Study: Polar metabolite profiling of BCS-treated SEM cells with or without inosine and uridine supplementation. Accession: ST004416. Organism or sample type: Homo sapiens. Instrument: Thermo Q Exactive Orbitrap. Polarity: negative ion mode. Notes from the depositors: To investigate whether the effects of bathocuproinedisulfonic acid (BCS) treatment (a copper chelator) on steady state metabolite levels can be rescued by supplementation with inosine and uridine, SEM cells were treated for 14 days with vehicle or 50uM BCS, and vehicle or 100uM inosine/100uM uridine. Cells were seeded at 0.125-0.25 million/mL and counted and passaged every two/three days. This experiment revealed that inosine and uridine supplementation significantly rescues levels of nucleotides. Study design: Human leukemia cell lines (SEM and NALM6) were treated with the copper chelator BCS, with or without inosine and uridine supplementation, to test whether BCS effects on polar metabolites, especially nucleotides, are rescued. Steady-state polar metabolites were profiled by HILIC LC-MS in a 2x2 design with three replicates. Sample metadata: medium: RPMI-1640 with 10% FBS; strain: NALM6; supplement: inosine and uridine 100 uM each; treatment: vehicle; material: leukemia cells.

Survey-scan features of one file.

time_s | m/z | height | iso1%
755 | 206.047 | 2.9e4 | -
756 | 231.015 | 4.0e5 | -
756 | 159.031 | 3.2e5 | -
756 | 138.970 | 8.8e4 | -
756 | 504.984 | 8.8e4 | -
756 | 186.042 | 7.2e4 | -
756 | 585.076 | 6.3e4 | -
756 | 111.030 | 4.5e4 | -
756 | 151.041 | 3.3e4 | -
757 | 136.005 | 5.0e4 | -
758 | 405.067 | 6.7e4 | -
758 | 187.099 | 4.7e4 | -
758 | 417.048 | 4.0e4 | -
759 | 87.009 | 5.4e5 | -
759 | 245.030 | 3.7e5 | -
759 | 169.015 | 3.7e5 | -
759 | 187.026 | 1.8e5 | -
759 | 153.021 | 8.3e4 | -
759 | 78.959 | 8.3e4 | -
759 | 313.998 | 6.5e4 | -
759 | 286.971 | 6.0e4 | -
759 | 490.874 | 5.0e4 | -
759 | 82.961 | 4.1e4 | -
761 | 157.015 | 3.7e5 | -
761 | 175.018 | 7.7e4 | -
761 | 255.015 | 7.4e4 | -
761 | 95.014 | 6.1e4 | -
761 | 162.021 | 5.5e4 | -
761 | 210.041 | 5.3e4 | -
761 | 535.953 | 4.1e4 | -
762 | 379.033 | 7.6e5 | 14
762 | 185.010 | 2.0e5 | -
762 | 378.037 | 1.7e5 | -
762 | 258.025 | 1.2e5 | -
762 | 335.026 | 1.1e5 | -
762 | 369.008 | 9.7e4 | -
762 | 244.994 | 6.8e4 | -
762 | 145.052 | 6.6e4 | -
762 | 586.993 | 6.6e4 | -
762 | 261.966 | 5.5e4 | -
762 | 201.982 | 5.3e4 | -
762 | 316.031 | 4.2e4 | -
762 | 86.758 | 3.9e4 | -
762 | 325.042 | 3.9e4 | -
763 | 303.036 | 4.9e5 | -
763 | 205.000 | 1.8e5 | -
763 | 231.051 | 1.8e5 | -
763 | 202.984 | 8.5e4 | -
763 | 509.059 | 7.8e4 | -
763 | 175.033 | 7.3e4 | -
763 | 199.026 | 6.1e4 | -
763 | 361.023 | 6.0e4 | -
763 | 151.005 | 3.6e4 | -
763 | 154.961 | 3.2e4 | -
764 | 229.959 | 1.2e6 | -
764 | 143.000 | 1.1e6 | -
764 | 101.025 | 6.6e5 | -
764 | 219.015 | 3.0e5 | -
764 | 140.984 | 2.2e5 | -
764 | 73.029 | 1.7e5 | -
764 | 208.977 | 1.0e5 | -
764 | 241.036 | 6.5e4 | -
764 | 198.017 | 6.0e4 | -
764 | 184.962 | 5.5e4 | -
764 | 336.328 | 5.2e4 | -
764 | 265.057 | 4.0e4 | -
765 | 285.025 | 2.2e5 | -
765 | 167.000 | 1.5e5 | -
765 | 231.955 | 1.3e5 | -
765 | 350.034 | 8.5e4 | -
765 | 174.014 | 7.9e4 | -
765 | 567.066 | 7.0e4 | -
765 | 229.036 | 6.7e4 | -
765 | 263.041 | 5.5e4 | -
765 | 533.078 | 5.5e4 | -
765 | 213.005 | 5.0e4 | -
765 | 406.044 | 5.0e4 | -
765 | 152.013 | 4.8e4 | -
765 | 213.041 | 4.4e4 | -
765 | 146.026 | 3.6e4 | -
766 | 199.009 | 4.5e5 | -
766 | 124.989 | 4.5e5 | -
766 | 396.970 | 1.7e5 | -
766 | 301.020 | 1.4e5 | -
766 | 139.005 | 1.3e5 | -
766 | 210.987 | 9.0e4 | -
766 | 466.974 | 7.2e4 | -
766 | 593.977 | 6.8e4 | -
766 | 171.031 | 5.3e4 | -
766 | 178.016 | 4.8e4 | -
766 | 92.027 | 4.6e4 | -
766 | 210.034 | 3.5e4 | -
768 | 332.062 | 1.3e5 | -
768 | 591.084 | 9.8e4 | -
768 | 230.963 | 9.3e4 | -
768 | 158.936 | 7.7e4 | -
768 | 276.987 | 7.7e4 | -
768 | 144.003 | 7.6e4 | -
768 | 235.010 | 7.3e4 | -
768 | 274.003 | 6.8e4 | -
768 | 284.268 | 6.6e4 | -
768 | 304.039 | 6.3e4 | -
768 | 308.034 | 5.9e4 | -
768 | 406.031 | 5.2e4 | -
768 | 565.050 | 5.2e4 | -
768 | 331.055 | 4.7e4 | -
768 | 124.005 | 4.4e4 | -
768 | 127.041 | 4.3e4 | -
768 | 790.940 | 4.0e4 | -
768 | 377.036 | 3.8e4 | -
768 | 281.015 | 3.5e4 | -
769 | 99.009 | 7.2e5 | -
769 | 113.979 | 1.6e5 | -
769 | 185.970 | 1.6e5 | -
769 | 293.997 | 6.3e4 | -
769 | 351.021 | 4.9e4 | -
769 | 197.913 | 3.3e4 | -
770 | 143.977 | 1.2e6 | 5
770 | 116.984 | 1.0e6 | -
770 | 197.980 | 8.9e4 | -
770 | 330.047 | 5.2e4 | -
770 | 132.032 | 4.7e4 | -
770 | 119.036 | 4.4e4 | -
770 | 191.012 | 3.7e4 | -
771 | 317.052 | 5.3e4 | -
771 | 186.990 | 5.2e4 | -
771 | 257.925 | 4.7e4 | -
771 | 261.062 | 4.1e4 | -
772 | 307.031 | 4.3e5 | -
772 | 293.051 | 7.2e4 | -
772 | 203.021 | 4.9e4 | -
772 | 171.001 | 4.4e4 | -
772 | 166.052 | 3.2e4 | -
774 | 313.878 | 4.8e4 | -
774 | 371.975 | 4.5e4 | -
774 | 215.001 | 4.4e4 | -
774 | 437.057 | 4.2e4 | -
774 | 328.925 | 4.2e4 | -
775 | 145.016 | 1.6e6 | 6
775 | 89.024 | 8.9e5 | -
775 | 87.009 | 5.3e5 | -
775 | 365.037 | 2.2e5 | 20
775 | 370.955 | 2.2e5 | -
775 | 389.017 | 1.0e5 | -
775 | 200.009 | 8.0e4 | -
775 | 311.880 | 7.0e4 | -
775 | 369.959 | 7.0e4 | -
775 | 129.094 | 4.6e4 | -
775 | 279.036 | 4.2e4 | -
775 | 372.025 | 3.8e4 | -
775 | 360.971 | 3.5e4 | -
775 | 175.088 | 2.8e4 | -
776 | 161.010 | 5.3e5 | -
776 | 72.993 | 1.8e5 | -
776 | 373.022 | 1.4e5 | -
776 | 388.016 | 8.8e4 | -
776 | 584.977 | 8.8e4 | -
776 | 394.938 | 7.0e4 | -
776 | 448.932 | 6.9e4 | -
776 | 175.018 | 6.9e4 | -
776 | 291.982 | 6.6e4 | -
776 | 128.984 | 3.7e4 | -
777 | 292.978 | 2.1e5 | -
777 | 396.970 | 1.7e5 | -
777 | 180.977 | 6.7e4 | -
777 | 363.021 | 3.1e4 | -
778 | 99.009 | 6.9e5 | -
778 | 367.052 | 4.8e5 | -
778 | 520.062 | 8.4e4 | -
778 | 246.953 | 4.2e4 | -
778 | 151.053 | 3.6e4 | -
778 | 221.155 | 3.3e4 | -
780 | 136.966 | 8.6e4 | -
780 | 170.995 | 6.7e4 | -
780 | 263.004 | 3.7e4 | -
781 | 129.021 | 1.8e6 | -
781 | 491.048 | 4.4e4 | -
781 | 340.204 | 4.3e4 | -
782 | 521.059 | 3.7e5 | 25
782 | 210.992 | 8.9e4 | -
782 | 74.994 | 5.8e4 | -
782 | 100.012 | 5.3e4 | -
782 | 116.008 | 5.0e4 | -
782 | 172.971 | 4.8e4 | -
783 | 175.032 | 7.7e4 | -
783 | 143.036 | 4.0e4 | -
783 | 185.083 | 3.9e4 | -
784 | 319.031 | 5.0e5 | 16
784 | 368.055 | 9.0e4 | -
784 | 217.055 | 7.8e4 | -
784 | 595.993 | 6.9e4 | -
784 | 261.062 | 5.1e4 | -
784 | 328.031 | 4.4e4 | -
784 | 399.042 | 3.6e4 | -
784 | 184.026 | 3.2e4 | -
786 | 345.058 | 1.1e6 | -
786 | 87.009 | 4.8e5 | -
786 | 557.081 | 7.5e4 | -
786 | 328.048 | 6.4e4 | -
786 | 111.029 | 5.4e4 | -
